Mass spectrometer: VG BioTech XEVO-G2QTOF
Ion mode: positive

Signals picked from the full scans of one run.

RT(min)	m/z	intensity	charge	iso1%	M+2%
5.65	1289.844	3.0e2	-	-	-
5.65	130.965	3.9e2	-	-	-
5.66	607.144	4.1e2	-	-	-
5.66	491.158	3.4e2	-	-	-
5.66	511.184	3.1e2	-	-	-
5.66	361.088	3.4e2	-	-	-
5.67	607.154	4.5e2	-	-	-
5.67	1289.497	3.0e2	-	-	-
5.68	186.957	3.4e2	-	-	-
5.68	481.176	3.3e2	-	-	-
5.69	545.229	3.6e2	-	-	-
5.69	565.157	3.5e2	-	-	-
5.69	588.274	4.4e2	-	-	-
5.69	312.575	3.4e2	-	-	-
5.69	311.573	3.1e2	-	-	-
5.70	565.143	6.1e2	-	-	-
5.70	481.183	3.2e2	-	-	-
5.70	530.199	8.0e2	1	41	-
5.70	463.178	4.3e2	-	-	-
5.70	549.245	5.3e2	-	-	-
5.71	333.084	4.1e2	-	-	-
5.71	531.220	3.9e2	-	-	-
5.71	567.228	4.0e2	-	-	-
5.71	636.325	4.4e2	-	-	-
5.72	494.191	3.5e2	-	-	-
5.72	550.234	3.8e2	-	-	-
5.72	567.216	3.1e2	-	-	-
5.72	595.186	3.7e2	-	-	-
5.74	169.081	3.5e2	-	-	-
5.75	504.204	5.3e2	-	-	-
5.75	493.192	3.0e2	-	-	-
5.76	110.019	5.2e2	-	-	-
5.76	112.017	5.3e2	-	-	-
5.76	607.247	3.6e2	-	-	-
5.76	128.951	3.4e2	-	-	-
5.76	530.202	4.6e2	-	-	-
5.77	607.236	3.2e2	-	-	-
5.77	549.192	3.6e2	1	43	-
5.77	530.211	3.3e2	-	-	-
5.77	421.245	3.2e2	-	-	-
5.77	504.215	8.8e2	-	-	-
5.77	385.212	4.3e2	-	-	-
5.77	433.229	3.4e2	-	-	-
5.78	233.132	4.6e2	-	-	-
5.79	385.216	6.4e2	1	38	-
5.79	467.240	5.9e2	-	-	-
5.79	582.230	4.3e2	1	44	-
5.79	625.163	3.2e2	-	-	-
5.80	599.199	7.2e2	-	-	-
5.80	421.237	5.9e2	1	35	-
5.80	130.966	3.1e2	-	-	-
5.81	549.208	4.8e2	-	-	-
5.81	532.217	6.0e2	-	-	-
5.81	581.202	3.1e2	-	-	-
5.81	611.156	7.9e2	-	-	-
5.81	582.238	4.8e2	-	-	-
5.81	533.214	3.8e2	-	-	-
5.81	169.085	6.5e2	-	-	-
5.81	599.189	3.1e2	-	-	-
5.82	233.129	3.6e2	-	-	-
5.82	610.270	6.7e2	-	-	-
5.82	581.211	3.6e2	-	-	-
5.82	512.196	7.6e2	-	-	-
5.82	610.258	4.4e2	1	59	-
5.82	567.229	5.7e2	-	-	-
5.83	405.239	4.4e2	-	-	-
5.83	153.090	3.6e2	-	-	-
5.83	745.127	3.4e2	-	-	-
5.83	469.254	3.2e2	-	-	-
5.83	233.135	4.1e2	-	-	-
5.83	504.205	6.0e2	-	-	-
5.84	749.148	3.1e2	-	-	-
5.84	567.243	3.8e2	-	-	-
5.84	501.197	3.3e2	-	-	-
5.84	433.233	3.0e2	1	26	-
5.84	450.242	3.9e2	-	-	-
5.84	533.206	6.3e2	-	-	-
5.84	567.222	4.7e2	-	-	-
5.84	597.220	5.1e2	-	-	-
5.84	609.088	3.3e2	-	-	-
5.85	1021.392	8.1e2	-	-	-
5.85	504.215	3.8e2	-	-	-
5.85	652.186	3.5e2	-	-	-
5.85	405.245	5.7e2	-	-	-
5.85	591.145	3.6e2	-	-	-
5.85	1039.425	3.6e2	-	-	-
5.85	1217.277	3.5e2	-	-	-
5.85	1120.332	8.0e2	-	-	-
5.85	377.244	3.1e2	-	-	-
5.85	493.188	4.9e2	-	-	-
5.85	533.218	3.1e2	-	-	-
5.86	612.265	5.9e2	1	38	-
5.86	1021.358	5.2e2	1	86	-
5.86	1141.366	3.8e2	-	-	-
5.86	563.198	7.0e2	1	24	-
5.86	651.183	7.7e2	-	-	-
5.86	493.183	5.8e2	-	-	-
5.86	509.180	5.1e2	-	-	-
5.86	1219.303	4.2e2	1	59	-
5.86	459.164	8.1e2	-	-	-
5.86	405.238	5.7e2	-	-	-
5.87	612.275	5.3e2	-	-	-
5.87	1141.381	3.3e2	-	-	-
5.87	570.239	3.1e2	-	-	-
5.87	504.213	4.0e2	-	-	-
5.87	1122.359	3.7e2	-	-	-
5.87	748.142	3.3e2	-	-	-
5.87	1022.405	5.8e2	-	-	-
5.87	565.207	4.0e2	-	-	-
5.87	1121.394	3.7e2	-	-	-
5.88	513.197	6.5e2	-	-	-
5.88	532.216	6.1e2	-	-	-
5.88	528.216	3.8e2	-	-	-
5.88	532.199	5.3e2	-	-	-
5.88	745.137	5.2e2	-	-	-
5.88	749.124	4.6e2	-	-	-
5.88	1218.352	3.8e2	-	-	-
5.88	591.143	3.0e2	-	-	-
5.88	465.190	3.2e2	-	-	-
5.88	1040.401	5.8e2	-	-	-
5.88	504.219	3.2e2	-	-	-
5.88	503.219	5.3e2	-	-	-
5.88	1219.321	4.8e2	1	36	-
5.88	591.161	3.1e2	-	-	-
5.89	449.226	3.7e2	-	-	-
5.89	1235.355	3.1e2	-	-	-
5.89	1041.409	3.0e2	-	-	-
5.89	493.191	4.9e2	-	-	-
5.89	501.210	3.6e2	1	20	-
5.89	533.208	3.2e2	-	-	-
5.89	745.118	3.4e2	-	-	-
5.89	153.127	3.3e2	-	-	-
5.89	747.137	7.9e2	-	-	-
5.90	532.223	3.7e2	-	-	-
5.90	1022.389	4.6e2	-	-	-
5.91	1218.330	5.4e2	1	49	28
5.91	1121.335	4.3e2	-	-	-
5.91	503.206	5.3e2	-	-	-
5.91	528.225	3.8e2	-	-	-
5.91	1217.331	5.2e2	-	-	-
5.92	469.258	4.8e2	-	-	-
5.92	570.235	3.1e2	-	-	-
5.92	749.137	5.3e2	-	-	-
5.92	749.117	3.4e2	-	-	-
5.92	1121.371	4.4e2	-	-	-
5.92	651.207	4.1e2	-	-	-
5.92	513.198	3.4e2	-	-	-
5.92	1121.360	4.9e2	-	-	-
5.93	493.190	3.6e2	-	-	-
5.93	643.388	5.6e2	-	-	-
5.93	469.259	5.1e2	1	44	-
5.93	1217.313	4.6e2	-	-	-
5.93	612.172	8.0e2	-	-	-
5.93	651.196	5.2e2	-	-	-
5.94	609.105	3.8e2	-	-	-
5.94	891.442	3.6e2	-	-	-
5.94	909.454	6.4e2	1	57	-
5.95	1139.384	3.6e2	-	-	-
5.95	163.040	4.6e2	-	-	-
5.96	529.219	3.7e2	-	-	-
5.96	643.377	5.1e2	-	-	-
5.96	600.294	5.6e2	-	-	-
5.96	909.446	4.6e2	-	-	-
5.96	565.207	4.7e2	-	-	-
5.97	564.196	6.7e2	-	-	-
5.97	600.306	4.7e2	-	-	-
5.97	531.208	3.0e2	-	-	-
5.98	600.295	5.9e2	-	-	-
5.98	650.180	3.3e2	-	-	-
5.98	564.201	8.3e2	-	-	-
5.98	111.522	3.1e2	-	-	-
5.99	110.020	4.6e2	-	-	-
5.99	112.016	3.5e2	-	-	-
5.99	511.201	6.6e2	1	43	-
5.99	184.986	3.2e2	-	-	-
6.00	110.022	4.0e2	-	-	-
6.00	163.037	3.4e2	-	-	-
6.01	186.956	3.5e2	-	-	-
6.01	492.172	8.5e2	-	-	-
6.01	566.145	3.7e2	-	-	-
6.01	550.212	3.1e2	-	-	-
6.01	511.183	7.5e2	1	35	-
6.01	169.975	4.2e2	-	-	-
6.02	526.205	3.7e2	-	-	-
6.02	324.081	3.5e2	-	-	-
6.02	573.253	4.3e2	-	-	-
6.02	565.191	3.3e2	-	-	-
6.03	564.213	4.8e2	-	-	-
6.03	610.162	3.1e2	-	-	-
6.03	303.567	6.1e2	2	38	-
6.03	570.236	4.4e2	-	-	-
6.03	1070.404	4.7e2	1	80	19
6.03	564.195	7.1e2	-	-	-
6.03	550.206	5.0e2	-	-	-
6.03	572.239	4.8e2	-	-	-
6.04	1071.391	3.5e2	-	-	-
6.04	324.079	3.3e2	-	-	-
6.05	572.250	8.8e2	1	23	-
6.05	211.132	7.0e2	-	-	-
6.05	566.154	3.4e2	1	46	-
